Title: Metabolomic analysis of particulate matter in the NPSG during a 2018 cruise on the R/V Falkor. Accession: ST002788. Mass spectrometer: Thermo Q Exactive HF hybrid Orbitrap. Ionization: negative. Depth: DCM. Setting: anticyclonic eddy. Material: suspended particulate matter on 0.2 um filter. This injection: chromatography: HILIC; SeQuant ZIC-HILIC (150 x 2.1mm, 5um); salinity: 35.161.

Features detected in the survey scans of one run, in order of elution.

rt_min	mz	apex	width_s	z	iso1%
2.33	60.869	5.7e5	6	-	-
2.33	163.062	2.1e5	7	-	-
2.33	203.056	1.1e5	5	-	-
2.34	61.017	2.7e5	6	-	-
2.36	149.000	1.1e5	7	-	-
2.36	94.029	1.0e5	7	-	-
2.37	187.061	2.5e5	36	-	-
2.39	199.134	1.6e5	33	-	-
2.40	166.050	1.3e5	12	-	-
2.40	124.998	1.3e5	11	-	-
2.40	115.003	9.9e4	21	-	-
2.42	60.869	5.6e5	5	-	-
2.42	246.930	1.5e5	45	-	-
2.42	100.039	1.3e5	13	-	-
2.42	336.328	1.2e5	16	-	-
2.43	61.003	3.4e5	5	-	-
2.43	134.035	2.9e5	7	-	-
2.43	125.035	1.7e5	6	-	-
2.43	114.019	1.6e5	12	-	-
2.43	138.066	1.5e5	13	-	-
2.43	365.182	1.2e5	5	-	-
2.43	243.160	1.1e5	14	-	-
2.45	82.040	6.0e5	5	-	-
2.45	114.935	5.5e5	18	-	-
2.45	92.024	5.3e5	5	-	-
2.45	65.013	4.8e5	5	-	-
2.45	148.051	4.2e5	5	-	-
2.45	68.013	4.0e5	15	-	-
2.45	271.119	3.4e5	17	-	-
2.45	111.055	2.9e5	4	-	-
2.45	110.035	2.7e5	5	-	-
2.45	133.051	2.7e5	4	-	-
2.45	124.051	2.6e5	5	-	-
2.45	99.019	2.0e5	12	-	-
2.45	107.043	1.9e5	6	-	-
2.45	96.008	1.9e5	26	-	-
2.45	111.019	1.6e5	16	-	-
2.45	293.125	1.1e5	30	-	-
2.46	101.060	4.3e5	83	-	-
2.46	112.984	1.0e5	16	-	-
2.48	121.028	3.4e5	40	-	-
2.48	229.072	1.4e5	7	-	-
2.48	200.173	1.3e5	56	-	-
2.49	203.056	1.6e5	13	-	-
2.49	111.044	1.6e5	126	-	-
2.49	319.140	1.5e5	7	-	-
2.49	285.135	1.3e5	7	-	-
2.49	403.197	1.2e5	6	-	-
2.51	60.974	1.8e5	32	-	-
2.51	119.034	1.6e5	77	-	-
2.51	143.034	9.7e4	5	-	-
2.52	61.027	3.1e5	15	-	-
2.52	127.075	9.0e4	10	-	-
2.52	205.159	8.9e4	9	-	-
2.54	60.869	5.6e5	15	-	-
2.54	77.968	1.3e5	15	-	-
2.54	153.091	1.2e5	8	-	-
2.55	299.114	1.2e5	15	-	-
2.55	71.013	1.2e5	9	-	-
2.55	231.123	1.0e5	15	-	-
2.57	186.113	2.1e5	39	-	-
2.57	157.015	1.8e5	11	-	-
2.57	261.098	1.2e5	22	-	-
2.57	213.113	7.9e4	13	-	-
2.58	136.051	2.6e5	7	-	-
2.58	227.337	2.0e5	19	-	-
2.60	99.044	4.5e5	124	-	-
2.60	162.959	1.6e5	52	-	-
2.60	189.113	1.6e5	6	-	-
2.60	215.129	1.3e5	8	-	-
2.62	297.153	1.7e5	35	-	-
2.62	122.966	1.6e5	88	-	-
2.62	345.156	1.5e5	29	-	-
2.62	283.119	1.3e5	9	-	-
2.62	148.961	1.1e5	8	-	-
2.65	117.055	1.6e5	50	-	-
2.65	299.150	1.5e5	64	-	-
2.65	125.899	1.3e5	15	-	-
2.65	312.172	9.4e4	15	-	-
2.66	154.947	3.2e5	70	-	-
2.66	301.166	1.6e5	26	-	-
2.66	78.918	1.6e5	19	-	-
2.66	259.155	1.4e5	11	-	-
2.66	215.165	1.3e5	8	-	-
2.66	114.019	1.0e5	12	-	-
2.66	143.034	8.3e4	10	-	-
2.68	169.086	1.5e5	21	-	-
2.68	260.122	1.4e5	26	-	-
2.71	255.124	1.2e5	10	-	-
2.72	247.082	1.4e5	15	-	-
2.72	238.949	1.0e5	15	-	-
2.74	61.009	1.7e5	26	-	-
2.74	331.140	1.6e5	132	-	-
2.74	130.063	1.4e5	17	-	-
2.75	61.027	3.0e5	9	-	-
2.77	60.869	6.7e5	6	-	-
2.77	273.135	5.1e5	254	-	-
2.77	96.959	4.5e5	21	-	-
2.77	257.140	1.7e5	19	-	-
2.77	261.135	1.4e5	59	-	-
2.77	257.939	1.3e5	10	-	-
2.77	225.113	1.2e5	5	-	-
2.78	239.140	1.6e5	27	-	-
2.78	389.182	1.4e5	37	-	-
2.78	125.035	1.3e5	27	-	-
2.78	117.018	1.3e5	36	-	-
2.78	167.071	1.2e5	12	-	-
2.81	60.957	2.6e5	6	-	-
2.81	243.160	1.4e5	7	-	-
2.81	261.098	1.1e5	5	-	-
2.81	166.050	1.1e5	10	-	-
2.83	80.916	1.7e5	55	-	-
2.83	111.055	1.1e5	15	-	-
2.83	139.075	8.7e4	8	-	-
2.83	206.075	7.7e4	9	-	-
2.84	124.998	1.8e5	136	-	-
2.84	329.161	1.8e5	96	-	-
2.84	215.129	1.2e5	7	-	-
2.84	205.159	1.1e5	7	-	-
2.86	301.129	1.7e5	114	-	-
2.86	127.075	1.3e5	16	-	-
2.86	293.161	1.3e5	6	-	-
2.86	169.086	1.2e5	16	-	-
2.87	61.027	2.8e5	15	-	-
2.89	137.060	1.1e5	6	-	-
2.93	72.008	1.1e5	7	-	-
2.95	130.040	2.5e5	9	-	-
2.95	118.040	2.2e5	8	-	-
2.95	110.035	1.8e5	9	-	-
2.95	124.051	1.7e5	5	-	-
2.95	189.113	1.3e5	5	-	-
2.95	151.039	1.0e5	14	-	-
2.96	60.869	6.0e5	12	-	-
2.96	285.135	1.5e5	20	-	-
2.96	215.165	1.4e5	48	-	-
2.96	405.214	1.2e5	8	-	-
2.96	121.065	9.5e4	8	-	-
2.98	156.942	1.5e5	22	-	-
3.01	123.901	3.4e5	19	-	-
3.01	257.939	1.9e5	6	-	-
3.01	562.874	1.5e5	36	-	-
3.01	60.016	1.5e5	8	-	-
3.01	336.327	1.4e5	27	-	-
3.01	293.125	1.3e5	8	-	-
3.03	132.983	2.2e5	29	-	-
3.03	60.974	1.8e5	19	-	-
3.03	105.935	1.8e5	15	-	-
3.03	125.899	1.7e5	13	-	-
3.04	133.991	2.7e5	12	-	-
3.04	227.338	1.9e5	20	-	-
3.04	319.140	1.6e5	41	-	-
3.06	85.028	3.8e5	426	-	-
3.06	96.008	1.0e5	21	-	-
3.07	145.086	1.3e5	18	-	-
3.09	196.910	3.5e5	15	-	-
3.09	126.904	2.1e5	9	-	-
3.09	117.055	1.7e5	5	-	-
3.09	78.918	1.3e5	12	-	-
3.09	287.150	9.8e4	6	-	-
3.10	116.933	4.2e5	53	-	-
3.10	363.166	2.1e5	112	-	-
3.12	61.017	4.6e5	11	-	-
3.12	191.092	1.7e5	27	-	-
3.12	225.113	1.3e5	16	-	-
3.13	61.009	1.7e5	28	-	-
3.15	61.002	6.4e5	6	-	-
3.15	65.013	4.8e5	13	-	-
3.15	136.051	3.4e5	8	-	-
3.15	107.043	3.3e5	11	-	-
3.15	124.051	2.3e5	27	-	-
3.15	147.066	2.2e5	31	-	-
3.15	122.035	1.9e5	12	-	-
3.15	111.019	1.6e5	25	-	-
3.15	93.008	1.6e5	8	-	-
3.16	93.045	6.2e5	20	-	-
3.16	60.869	4.3e5	7	-	-
3.16	205.160	1.1e5	11	-	-
3.16	293.161	1.1e5	15	-	-
3.18	169.069	1.8e5	15	-	-
3.19	60.974	1.7e5	7	-	-
3.19	389.182	1.3e5	30	-	-
3.19	167.071	1.3e5	13	-	-
3.19	449.240	1.2e5	6	-	-
3.21	91.029	5.6e5	12	-	-
3.21	82.040	5.0e5	12	-	-
3.21	82.029	4.4e5	10	-	-
3.21	92.024	4.1e5	6	-	-
3.21	121.051	4.1e5	19	-	-
3.21	123.055	3.7e5	11	-	-
3.21	118.040	2.7e5	7	-	-
3.21	110.035	2.6e5	10	-	-
3.21	125.034	1.9e5	11	-	-
3.22	60.956	3.1e5	6	-	-
3.22	149.046	9.9e4	13	-	-
3.22	123.044	9.1e4	14	-	-
3.24	200.173	1.6e5	17	-	-
3.24	194.905	1.6e5	64	-	-
3.24	259.082	1.2e5	15	-	-
3.25	260.122	1.5e5	8	-	-
3.25	226.054	9.9e4	11	-	-
3.25	112.985	9.8e4	6	-	-
3.27	130.040	3.2e5	14	-	-
3.27	185.154	2.8e5	18	-	-
3.27	72.008	1.6e5	20	-	-
3.27	183.066	8.2e4	12	-	-
3.28	61.027	2.7e5	15	-	-
3.28	303.145	2.0e5	34	-	-
3.28	61.010	1.7e5	5	-	-
3.30	219.175	3.2e5	15	-	-
3.30	277.166	1.7e5	85	-	-
3.30	64.000	1.5e5	6	-	-
3.30	246.930	1.1e5	8	-	-
3.31	203.092	4.6e5	290	-	-
3.31	227.336	1.8e5	14	-	-
3.31	185.118	1.6e5	12	-	-
3.31	471.943	1.2e5	5	-	-
3.31	199.061	1.1e5	14	-	-
3.33	148.051	3.8e5	18	-	-
3.33	149.994	3.0e5	46	-	-
3.33	345.156	1.9e5	61	-	-
3.33	199.134	1.6e5	42	-	-
3.33	231.123	1.4e5	8	-	-
3.33	403.197	9.7e4	12	-	-
3.36	120.056	4.0e5	5	-	-
3.36	133.051	3.4e5	4	-	-
3.36	65.997	3.4e5	22	-	-
3.36	163.062	3.4e5	9	-	-
3.36	118.040	3.4e5	4	-	-
3.36	171.067	3.4e5	11	-	-
3.36	138.066	2.4e5	7	-	-
3.36	107.024	2.4e5	5	-	-
3.36	186.078	2.4e5	17	-	-
3.36	95.024	2.4e5	15	-	-
3.36	146.071	1.8e5	10	-	-
3.36	261.098	1.7e5	61	-	-
3.36	125.060	1.3e5	34	-	-
3.37	194.076	2.2e5	23	-	-
3.37	227.092	1.8e5	123	-	-
3.37	301.166	1.8e5	38	-	-
3.37	290.133	1.8e5	70	-	-
3.37	169.086	1.4e5	117	-	-
3.37	283.119	1.1e5	20	-	-
3.37	122.060	1.0e5	9	-	-
3.39	299.114	1.4e5	37	-	-
3.39	161.045	9.4e4	9	-	-
3.40	60.869	6.7e5	4	-	-
3.40	61.027	2.8e5	25	-	-
3.40	433.245	1.2e5	5	-	-
3.40	113.034	7.1e4	10	-	-
3.44	96.969	1.2e5	25	-	-
3.45	114.935	4.6e5	11	-	-
3.45	61.017	3.4e5	15	-	-
3.47	61.017	6.8e5	6	-	-
3.47	68.013	4.3e5	5	-	-
3.47	125.899	1.2e5	6	-	-
3.48	132.056	6.3e5	7	-	-
3.48	65.013	3.9e5	7	-	-
3.48	100.039	1.8e5	24	-	-
3.48	249.098	1.4e5	99	-	-
3.48	297.153	1.2e5	8	-	-
3.48	246.930	1.1e5	10	-	-
3.48	225.113	1.1e5	7	-	-
3.48	158.007	1.1e5	11	-	-
3.50	114.935	5.7e5	9	-	-
3.50	235.082	1.8e5	78	-	-
3.50	60.979	1.2e5	5	-	-
3.50	361.187	9.4e4	6	-	-
3.51	278.133	2.0e5	30	-	-
3.51	373.187	1.6e5	51	-	-
3.51	186.006	1.5e5	12	-	-
3.51	285.135	1.4e5	36	-	-
3.51	205.159	1.3e5	8	-	-
3.51	205.108	9.9e4	14	-	-
3.53	72.008	9.9e4	4	-	-
3.54	139.031	2.0e5	21	-	-
3.54	162.959	1.2e5	5	-	-
3.54	257.939	1.2e5	9	-	-
3.57	119.034	1.3e5	9	-	-
3.59	431.229	1.5e5	7	-	-
3.59	125.060	1.1e5	7	-	-
3.59	112.984	9.8e4	9	-	-
3.60	60.869	5.3e5	15	-	-
3.60	110.975	4.5e5	14	-	-
3.60	231.123	9.7e4	5	-	-
3.62	134.046	2.8e5	14	-	-
3.63	61.004	1.6e5	21	-	-
3.63	200.173	1.6e5	28	-	-
3.63	145.086	1.0e5	6	-	-
3.65	61.027	2.6e5	9	-	-
3.65	60.974	1.9e5	32	-	-
3.65	405.213	1.5e5	34	-	-
3.65	293.125	1.1e5	25	-	-
3.66	78.918	1.9e5	76	-	-
3.66	349.187	1.3e5	13	-	-
3.69	100.039	1.1e5	4	-	-
3.69	129.060	9.7e4	11	-	-
3.71	61.002	6.9e5	17	-	-
3.72	114.935	5.6e5	7	-	-
3.72	99.019	1.2e5	11	-	-
3.72	213.113	1.0e5	25	-	-
3.72	225.113	1.0e5	11	-	-
3.74	60.016	1.4e5	11	-	-
3.75	111.055	1.5e5	10	-	-
3.75	156.942	1.4e5	43	-	-
3.75	147.066	1.1e5	10	-	-
3.78	61.036	2.6e5	125	-	-
3.80	134.046	4.4e5	18	-	-
3.80	238.949	1.4e5	5	-	-
3.80	389.182	1.1e5	14	-	-
3.81	61.010	2.3e5	29	-	-
3.81	231.124	1.6e5	5	-	-
3.81	246.930	1.0e5	17	-	-
3.83	61.009	2.3e5	31	-	-
3.83	168.004	2.2e5	41	-	-
3.83	227.333	2.2e5	85	-	-
3.83	61.998	1.6e5	6	-	-
3.83	117.055	1.6e5	70	-	-
3.83	301.166	1.5e5	30	-	-
3.83	239.140	1.5e5	81	-	-
3.83	319.140	1.5e5	66	-	-
3.83	125.060	1.3e5	22	-	-
3.84	325.185	2.0e5	24	-	-
3.84	84.950	1.9e5	14	-	-
3.84	357.192	8.7e4	15	-	-
3.86	82.953	4.8e5	12	-	-
3.86	136.051	4.8e5	7	-	-
3.86	61.002	4.3e5	9	-	-
3.86	121.051	3.6e5	11	-	-
3.86	99.019	2.3e5	18	-	-
3.86	363.167	2.2e5	7	-	-
3.86	144.056	1.7e5	8	-	-
3.86	111.044	1.4e5	66	-	-
3.86	122.966	1.4e5	33	-	-
3.86	290.133	1.1e5	10	-	-
3.87	61.017	2.3e5	6	-	-
3.87	285.135	1.7e5	23	-	-
3.87	562.874	1.5e5	8	-	-
3.87	247.082	1.4e5	7	-	-
3.87	471.943	1.1e5	8	-	-
3.89	163.062	7.0e5	4	-	-
3.89	81.045	6.8e5	4	-	-
3.89	105.045	6.5e5	5	-	-
3.89	148.051	6.2e5	4	-	-
3.89	157.051	5.8e5	5	-	-
3.89	82.029	5.7e5	8	-	-
3.89	120.056	5.6e5	6	-	-
3.89	131.035	5.3e5	5	-	-
3.89	65.997	5.1e5	9	-	-
3.89	171.067	4.9e5	4	-	-
3.89	134.035	4.7e5	5	-	-
3.89	150.066	4.5e5	5	-	-
3.89	123.055	4.5e5	8	-	-
3.89	147.067	4.4e5	5	-	-
3.89	111.055	4.3e5	5	-	-
3.89	110.035	4.2e5	5	-	-
3.89	122.035	4.1e5	10	-	-
3.89	118.040	3.9e5	4	-	-
3.89	107.024	3.9e5	8	-	-
3.89	186.078	3.7e5	4	-	-
3.89	173.082	3.7e5	5	-	-
3.89	124.051	3.6e5	7	-	-
3.89	175.061	3.5e5	10	-	-
3.89	162.067	3.4e5	7	-	-
3.89	189.077	3.4e5	16	-	-
3.89	130.040	3.3e5	13	-	-
3.89	138.066	3.2e5	10	-	-
3.89	95.024	2.6e5	5	-	-
3.89	134.071	2.4e5	7	-	-
3.89	111.019	2.2e5	7	-	-
3.89	198.078	2.2e5	5	-	-
3.89	97.040	2.1e5	6	-	-
3.89	80.916	2.1e5	21	-	-
3.89	60.975	2.0e5	9	-	-
3.89	146.072	1.7e5	11	-	-
3.89	117.019	1.5e5	7	-	-
3.89	96.969	1.2e5	24	-	-
3.89	336.328	1.2e5	16	-	-
3.89	229.072	9.0e4	8	-	-
3.89	139.076	7.9e4	6	-	-
3.90	61.017	6.3e5	10	-	-
3.90	101.034	1.7e5	18	-	-
3.90	357.156	7.5e4	8	-	-
3.92	261.135	1.7e5	44	-	-
3.92	96.008	1.7e5	44	-	-
3.92	203.056	1.4e5	10	-	-
3.92	100.039	1.4e5	30	-	-
3.92	148.961	1.0e5	19	-	-
3.92	162.959	1.0e5	12	-	-
3.95	135.970	6.0e5	268	-	-
3.95	287.114	2.0e5	45	-	-
3.95	257.140	1.7e5	70	-	-
3.95	287.150	1.5e5	34	-	-
3.95	158.007	1.4e5	43	-	-
3.96	93.000	4.1e5	12	-	-
3.96	167.071	1.1e5	14	-	-
3.98	247.119	1.8e5	65	-	-
3.98	283.119	1.2e5	19	-	-
3.98	226.054	9.3e4	5	-	-
4.01	275.150	2.2e5	69	-	-
4.01	245.139	2.0e5	34	-	-
